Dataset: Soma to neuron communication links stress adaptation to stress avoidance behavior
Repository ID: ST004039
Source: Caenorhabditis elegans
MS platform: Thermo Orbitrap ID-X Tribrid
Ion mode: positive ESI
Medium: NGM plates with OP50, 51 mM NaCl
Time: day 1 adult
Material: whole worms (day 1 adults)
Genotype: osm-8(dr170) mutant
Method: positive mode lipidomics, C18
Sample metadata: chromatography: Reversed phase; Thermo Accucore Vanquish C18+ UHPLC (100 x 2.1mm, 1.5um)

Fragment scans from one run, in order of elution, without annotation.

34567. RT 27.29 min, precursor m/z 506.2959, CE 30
74.0957, 45 / 88.1121, 100 / 99.0439, 59 / 113.1342, 31 / 123.0803, 45 / 152.1562, 34 / 244.9678, 35

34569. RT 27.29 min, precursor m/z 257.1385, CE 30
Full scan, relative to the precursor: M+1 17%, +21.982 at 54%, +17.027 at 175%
54.4721, 82 / 82.3239, 91 / 91.3697, 92 / 202.5209, 78 / 228.1311, 100

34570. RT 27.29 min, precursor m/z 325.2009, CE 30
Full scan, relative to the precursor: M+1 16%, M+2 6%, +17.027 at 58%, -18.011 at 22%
113.0603, 100 / 113.8502, 94 / 123.0811, 99 / 272.1232, 93

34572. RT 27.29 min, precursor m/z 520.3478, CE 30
88.1121, 100 / 99.0439, 66 / 102.1275, 73 / 191.7950, 54 / 235.0256, 52

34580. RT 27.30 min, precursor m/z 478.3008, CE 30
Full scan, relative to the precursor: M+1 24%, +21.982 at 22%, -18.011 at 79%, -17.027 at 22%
59.0603, 42 / 88.1119, 53 / 97.0643, 100 / 113.0605, 36 / 246.7948, 39 / 358.0379, 36 / 413.3519, 39 / 458.0889, 41

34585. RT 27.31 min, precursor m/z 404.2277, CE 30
59.0607, 33 / 67.9228, 30 / 88.1120, 100 / 97.0650, 34

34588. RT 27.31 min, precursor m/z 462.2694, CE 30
59.0603, 55 / 88.1119, 100 / 99.0439, 51 / 102.1268, 45 / 120.1085, 36 / 435.0668, 44

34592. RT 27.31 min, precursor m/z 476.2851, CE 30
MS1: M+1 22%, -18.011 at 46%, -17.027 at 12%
59.0602, 100 / 88.1121, 62 / 184.1891, 52 / 220.2152, 45 / 308.1927, 54 / 380.2628, 51

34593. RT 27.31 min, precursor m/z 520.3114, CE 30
88.1122, 100 / 97.0646, 56 / 101.0594, 68 / 111.0786, 64 / 469.0030, 60

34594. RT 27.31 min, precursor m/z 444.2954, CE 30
88.1119, 100 / 133.8393, 35 / 137.1504, 37 / 219.8827, 40

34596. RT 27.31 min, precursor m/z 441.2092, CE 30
52.4580, 82 / 54.6647, 92 / 64.1543, 77 / 74.0120, 95 / 128.2029, 100 / 142.5177, 91 / 162.2740, 86 / 253.6740, 80 / 338.5259, 95 / 361.2989, 86

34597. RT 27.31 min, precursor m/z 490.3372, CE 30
59.0605, 46 / 74.0961, 38 / 88.1120, 100 / 97.0650, 51 / 99.0436, 38 / 116.8765, 29 / 274.9024, 33 / 352.7576, 38 / 394.2798, 34 / 427.8468, 30 / 448.2709, 33

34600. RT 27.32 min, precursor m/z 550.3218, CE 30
59.8204, 87 / 68.5413, 78 / 90.2533, 88 / 130.4782, 81 / 212.4412, 85 / 232.3588, 87 / 238.8006, 100 / 284.7115, 97

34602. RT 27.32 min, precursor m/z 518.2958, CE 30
59.2110, 41 / 88.1119, 100 / 96.4178, 42 / 137.4732, 41 / 390.1649, 43

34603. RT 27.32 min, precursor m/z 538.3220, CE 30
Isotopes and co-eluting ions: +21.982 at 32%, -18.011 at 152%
65.3062, 82 / 68.7218, 100 / 97.3599, 69 / 110.7559, 74 / 113.6913, 74 / 123.2466, 78 / 168.0987, 72 / 306.6203, 83

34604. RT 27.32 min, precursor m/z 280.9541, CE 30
104.9917, 100 / 123.0812, 18 / 201.0047, 17

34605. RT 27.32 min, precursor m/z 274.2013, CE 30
113.0597, 41 / 133.1672, 35 / 193.1214, 54 / 211.1327, 37 / 221.1177, 65 / 239.1283, 100 / 257.1378, 40

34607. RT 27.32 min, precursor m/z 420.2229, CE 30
59.0602, 64 / 74.0965, 100 / 88.1126, 78 / 97.0646, 69 / 99.0440, 74 / 112.9899, 71 / 115.0754, 79

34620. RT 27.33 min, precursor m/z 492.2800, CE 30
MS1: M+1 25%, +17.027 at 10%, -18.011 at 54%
59.0604, 100 / 97.0648, 77 / 99.0445, 89 / 235.9594, 57 / 258.1371, 53 / 342.1884, 59 / 435.3586, 55

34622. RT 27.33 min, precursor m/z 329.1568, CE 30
65.7759, 74 / 83.3413, 67 / 100.8387, 73 / 146.5587, 69 / 148.9249, 74 / 199.7673, 78 / 329.1605, 100

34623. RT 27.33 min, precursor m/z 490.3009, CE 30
59.0603, 39 / 88.1121, 100 / 107.9592, 27 / 121.1006, 28 / 122.1213, 25 / 378.1356, 27

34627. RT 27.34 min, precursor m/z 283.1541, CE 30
97.9977, 49 / 104.9921, 100 / 123.0801, 62 / 283.1516, 68

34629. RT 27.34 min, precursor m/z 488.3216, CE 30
56.0630, 38 / 59.0604, 65 / 88.1122, 100 / 97.0648, 57 / 340.8329, 43

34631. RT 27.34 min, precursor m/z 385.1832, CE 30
88.1120, 54 / 97.0650, 67 / 109.0644, 100 / 121.0626, 55 / 123.0418, 50

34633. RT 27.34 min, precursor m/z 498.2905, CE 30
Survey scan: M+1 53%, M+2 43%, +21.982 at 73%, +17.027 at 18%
123.0415, 100 / 124.4884, 96 / 232.2677, 91 / 355.6106, 91

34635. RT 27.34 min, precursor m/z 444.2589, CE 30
74.9556, 55 / 78.9900, 55 / 88.1119, 100 / 101.8957, 71 / 251.2245, 61 / 263.8672, 62 / 294.8301, 67 / 295.0607, 64

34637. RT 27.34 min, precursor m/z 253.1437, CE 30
59.0477, 73 / 113.0603, 58 / 115.0760, 66 / 253.1407, 100

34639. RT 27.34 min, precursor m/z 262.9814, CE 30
71.2043, 22 / 104.9922, 100 / 132.1385, 49

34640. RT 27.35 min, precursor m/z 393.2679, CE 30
59.0604, 100 / 123.0806, 96 / 168.9336, 84 / 209.0410, 98 / 230.8711, 93

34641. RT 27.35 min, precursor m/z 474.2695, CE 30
59.0603, 67 / 74.0960, 53 / 88.1121, 100 / 123.0814, 48 / 252.7476, 53 / 268.2425, 45

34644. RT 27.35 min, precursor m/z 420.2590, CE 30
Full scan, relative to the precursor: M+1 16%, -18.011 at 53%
74.0964, 73 / 88.1120, 100 / 295.7097, 63 / 336.0355, 55

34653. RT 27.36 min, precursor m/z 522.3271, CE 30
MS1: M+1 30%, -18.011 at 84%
65.2247, 84 / 88.6027, 91 / 101.0594, 100 / 122.7933, 92

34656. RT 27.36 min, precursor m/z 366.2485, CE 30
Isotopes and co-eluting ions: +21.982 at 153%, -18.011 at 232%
127.2667, 86 / 132.0837, 100 / 170.1153, 94

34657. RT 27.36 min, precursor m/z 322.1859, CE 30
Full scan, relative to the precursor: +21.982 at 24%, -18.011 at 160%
83.0131, 87 / 101.0593, 95 / 111.0813, 100 / 254.0150, 88

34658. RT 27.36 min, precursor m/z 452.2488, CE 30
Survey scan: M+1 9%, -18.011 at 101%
56.8290, 81 / 63.6428, 69 / 97.0644, 100 / 161.6039, 72 / 211.5735, 69 / 244.4756, 69

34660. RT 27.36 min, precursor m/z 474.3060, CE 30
59.0605, 43 / 76.0421, 36 / 88.1120, 100 / 255.3216, 39 / 273.9193, 42 / 293.2138, 41 / 441.2086, 38

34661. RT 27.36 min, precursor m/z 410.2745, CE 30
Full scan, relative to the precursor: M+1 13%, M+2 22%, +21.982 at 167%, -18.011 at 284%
101.7222, 100 / 216.6932, 97 / 288.4496, 92 / 305.5147, 98

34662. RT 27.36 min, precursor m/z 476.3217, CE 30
59.0605, 92 / 74.0965, 100 / 88.1119, 88 / 102.1271, 53 / 120.9462, 52 / 123.0805, 68 / 212.8113, 59 / 219.9598, 52 / 354.3572, 54

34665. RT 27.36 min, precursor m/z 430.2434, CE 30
50.5650, 33 / 59.0603, 35 / 68.1155, 31 / 69.1615, 34 / 75.6355, 31 / 81.5934, 31 / 88.1121, 100 / 158.4522, 32 / 216.8651, 37 / 234.4901, 32

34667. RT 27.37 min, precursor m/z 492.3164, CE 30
74.0963, 88 / 88.1120, 100 / 99.0440, 88 / 201.1923, 73 / 244.9063, 84 / 319.9217, 77
